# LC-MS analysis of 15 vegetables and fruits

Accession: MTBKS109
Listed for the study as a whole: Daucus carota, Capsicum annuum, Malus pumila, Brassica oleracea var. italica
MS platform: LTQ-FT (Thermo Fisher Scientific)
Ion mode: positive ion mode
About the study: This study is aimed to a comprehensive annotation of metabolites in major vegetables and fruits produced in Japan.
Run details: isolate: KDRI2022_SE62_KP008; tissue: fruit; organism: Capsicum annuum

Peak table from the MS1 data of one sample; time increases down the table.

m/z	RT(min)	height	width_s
1131.459	58.46	8.4e4	28
469.169	58.46	4.5e4	8
879.260	58.46	2.9e4	8
841.124	58.46	2.6e4	33
578.340	58.50	2.4e5	22
1149.497	58.50	2.3e5	22
679.332	58.50	2.3e5	22
1181.347	58.50	2.0e5	20
823.375	58.50	1.6e5	19
559.326	58.50	1.0e5	17
719.223	58.50	9.1e4	25
825.389	58.50	8.6e4	22
866.583	58.50	8.5e4	19
557.171	58.50	7.6e4	25
661.323	58.50	7.2e4	12
285.221	58.50	6.2e4	13
643.314	58.50	5.3e4	19
441.973	58.50	4.2e4	23
417.299	58.50	3.6e4	19
735.222	58.50	3.6e4	21
805.366	58.50	3.3e4	29
703.369	58.50	2.7e4	12
1005.452	58.54	2.4e5	22
847.572	58.54	2.2e5	17
516.316	58.54	1.7e5	15
449.289	58.54	1.5e5	15
1121.512	58.54	1.4e5	10
1022.450	58.54	1.3e5	24
395.258	58.54	1.2e5	15
271.242	58.54	1.2e5	19
573.165	58.54	1.1e5	19
412.116	58.54	1.1e5	22
592.179	58.54	9.5e4	37
1329.561	58.54	9.1e4	15
597.363	58.54	8.2e4	17
418.259	58.54	8.2e4	13
839.208	58.54	7.7e4	20
595.344	58.54	7.5e4	42
846.374	58.54	7.1e4	15
862.550	58.54	6.8e4	23
1124.471	58.54	6.8e4	15
899.287	58.54	6.2e4	12
962.239	58.54	5.7e4	22
959.678	58.54	4.7e4	68
720.216	58.54	2.6e4	19
369.242	58.54	2.4e4	21
613.847	58.59	8.2e4	23
969.433	58.59	5.1e4	30
541.314	58.59	4.7e4	13
881.278	58.59	4.3e4	19
1330.581	58.59	4.0e4	14
920.749	58.59	2.8e4	21
753.229	58.64	1.7e5	43
924.459	58.64	1.6e5	11
1019.296	58.64	1.5e5	28
392.160	58.64	8.6e4	19
964.824	58.64	6.9e4	97
393.164	58.64	4.0e4	11
741.396	58.64	3.6e4	40
771.239	58.68	2.4e5	45
880.565	58.68	2.1e5	17
1385.746	58.68	1.9e5	11
1367.737	58.68	1.3e5	17
917.432	58.68	1.1e5	20
489.181	58.68	9.9e4	29
858.252	58.68	5.7e4	22
753.365	58.68	5.5e4	20
771.382	58.68	4.7e4	23
735.513	58.68	3.8e4	14
592.321	58.68	2.7e4	11
693.311	58.72	1.4e5	14
1206.696	58.72	8.1e4	17
685.242	58.72	7.0e4	16
711.320	58.72	5.8e4	12
1387.759	58.72	5.7e4	22
309.118	58.72	2.3e4	29
967.420	58.82	5.0e4	13
487.165	58.87	1.6e5	15
1369.755	58.87	1.3e5	38
505.176	58.87	1.2e5	15
824.437	58.87	1.1e5	13
847.290	58.87	1.0e5	18
807.402	58.87	8.2e4	11
325.112	58.87	5.8e4	15
418.204	58.87	4.4e4	12
198.185	58.87	2.6e4	32
1007.435	58.92	1.1e5	10
1007.925	58.92	9.8e4	15
1009.335	58.92	8.2e4	9
303.231	58.92	5.4e4	28
667.227	58.92	3.6e4	18
933.292	58.95	2.4e5	15
651.233	58.95	1.0e5	15
999.435	58.95	6.9e4	10
1011.641	58.95	6.1e4	33
721.377	58.95	3.8e4	15
1173.685	58.98	7.1e4	17
772.244	58.98	6.7e4	25
883.435	58.98	6.6e4	12
754.224	58.98	3.9e4	39
969.419	59.02	6.3e4	17
446.150	59.07	2.3e5	56
1007.602	59.07	1.7e5	10
839.361	59.07	1.4e5	17
675.748	59.07	1.4e5	87
1165.496	59.07	1.1e5	19
1187.674	59.07	1.1e5	16
861.551	59.07	1.0e5	21
756.388	59.07	9.5e4	26
845.554	59.07	6.9e4	24
1060.646	59.07	6.6e4	24
613.689	59.07	6.6e4	39
1326.690	59.07	6.6e4	13
1436.733	59.07	5.7e4	15
875.379	59.07	5.6e4	19
847.063	59.07	4.9e4	77
717.506	59.10	2.0e5	17
985.423	59.10	2.0e5	22
695.325	59.10	1.9e5	15
737.374	59.10	1.7e5	24
609.325	59.10	1.6e5	17
673.221	59.10	1.5e5	37
1205.684	59.10	1.4e5	22
479.102	59.10	1.3e5	15
614.739	59.10	1.3e5	99
591.316	59.10	1.3e5	17
411.253	59.10	1.2e5	15
735.519	59.10	1.2e5	15
395.118	59.10	1.2e5	52
677.174	59.10	1.1e5	15
977.395	59.10	1.1e5	19
699.498	59.10	1.1e5	15
1187.686	59.10	1.1e5	38
1022.459	59.10	9.0e4	18
967.965	59.10	8.9e4	7
695.190	59.10	8.6e4	13
1183.504	59.10	8.5e4	33
1274.673	59.10	7.9e4	15
1041.609	59.10	7.9e4	19
721.240	59.10	7.0e4	31
301.216	59.10	6.0e4	37
562.949	59.10	4.8e4	32
557.310	59.10	4.3e4	17
445.260	59.10	3.5e4	20
677.318	59.15	1.2e5	17
1291.691	59.15	9.9e4	19
1454.750	59.15	8.2e4	15
700.493	59.15	6.0e4	14
751.764	59.15	4.1e4	25
612.645	59.19	1.1e5	194
747.087	59.19	1.1e5	87
595.342	59.19	8.8e4	15
917.420	59.19	8.2e4	17
962.241	59.19	7.5e4	59
670.708	59.19	5.3e4	60
735.222	59.23	2.8e4	15
346.258	59.27	1.8e5	15
735.387	59.27	6.3e4	11
925.514	59.31	1.1e5	12
643.296	59.34	7.1e4	19
369.242	59.34	6.4e4	40
907.505	59.34	4.7e4	14
824.360	59.34	3.0e4	11
357.244	59.34	2.8e4	17
859.394	59.37	1.9e5	35
679.331	59.37	1.7e5	35
1151.799	59.37	4.2e4	16
1169.503	59.37	3.3e4	17
847.572	59.40	2.0e5	33
825.388	59.40	6.8e4	42
615.787	59.40	5.8e4	46
719.223	59.40	5.8e4	41
1419.727	59.40	5.4e4	30
697.342	59.40	5.0e4	18
377.248	59.40	4.4e4	25
367.262	59.40	3.6e4	20
822.221	59.40	3.2e4	41
829.561	59.40	2.3e4	31
901.442	59.43	2.2e5	39
866.582	59.43	8.4e4	39
1040.485	59.43	8.0e4	21
674.482	59.43	7.0e4	90
671.964	59.43	6.5e4	70
395.258	59.47	2.1e5	37
497.114	59.47	1.8e5	43
883.434	59.47	1.3e5	11
1351.752	59.47	1.2e5	29
1437.733	59.47	1.0e5	32
859.244	59.47	9.8e4	24
843.094	59.47	9.1e4	147
613.839	59.47	9.0e4	29
467.298	59.47	8.3e4	16
759.414	59.47	6.5e4	14
919.459	59.47	5.8e4	10
283.206	59.47	5.6e4	45
721.235	59.47	5.2e4	23
485.308	59.47	4.9e4	9
597.359	59.47	3.8e4	20
272.244	59.47	2.7e4	19
695.186	59.50	6.2e4	23
